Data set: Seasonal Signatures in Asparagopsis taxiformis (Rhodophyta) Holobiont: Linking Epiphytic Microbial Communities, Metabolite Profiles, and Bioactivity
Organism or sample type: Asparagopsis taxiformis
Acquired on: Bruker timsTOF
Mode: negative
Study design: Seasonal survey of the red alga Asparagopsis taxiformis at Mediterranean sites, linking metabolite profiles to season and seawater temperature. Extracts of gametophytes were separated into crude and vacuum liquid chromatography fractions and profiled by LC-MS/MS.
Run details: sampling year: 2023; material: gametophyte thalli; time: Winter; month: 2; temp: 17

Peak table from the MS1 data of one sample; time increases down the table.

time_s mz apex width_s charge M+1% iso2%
402 236.756 7.2e3 7 - - -
402 424.668 6.3e3 7 - - -
402 242.750 5.9e3 7 - - -
402 422.669 4.8e3 7 - - -
402 426.666 4.3e3 7 - - -
404 858.836 1.1e4 19 1 23 -
405 556.951 4.5e3 7 - - -
405 636.878 4.5e3 12 - - -
406 291.201 6.0e3 12 - - -
406 682.865 4.5e3 7 - - -
406 684.864 4.3e3 7 - - -
406 435.279 4.0e3 9 - - -
406 554.953 4.0e3 7 - - -
407 512.685 4.8e3 7 - - -
408 514.682 3.5e3 7 - - -
409 211.134 2.4e4 6 1 14 -
409 276.800 1.6e4 76 - - -
409 750.906 1.2e4 8 1 23 37
409 167.144 8.2e3 6 - - -
409 154.064 4.6e3 6 - - -
410 258.844 8.4e3 10 - - -
410 255.197 6.1e3 7 - - -
410 395.245 4.9e3 6 - - -
410 260.842 4.6e3 8 - - -
410 256.846 3.9e3 10 - - -
412 594.964 4.9e3 6 - - -
414 162.960 3.5e3 158 - - -
415 311.169 1.4e4 11 1 22 -
415 286.839 9.2e3 5 - - -
415 433.260 5.7e3 8 1 28 -
415 284.841 4.5e3 5 - - -
415 288.837 4.0e3 6 - - -
419 309.174 5.6e3 6 - - -
419 424.737 4.1e3 8 - - -
420 422.739 4.0e3 8 - - -
421 305.216 4.9e3 10 - - -
422 199.171 2.3e4 7 1 12 -
423 344.828 1.2e4 8 - - -
427 470.725 1.4e4 7 - - -
430 325.185 1.8e4 9 1 26 -
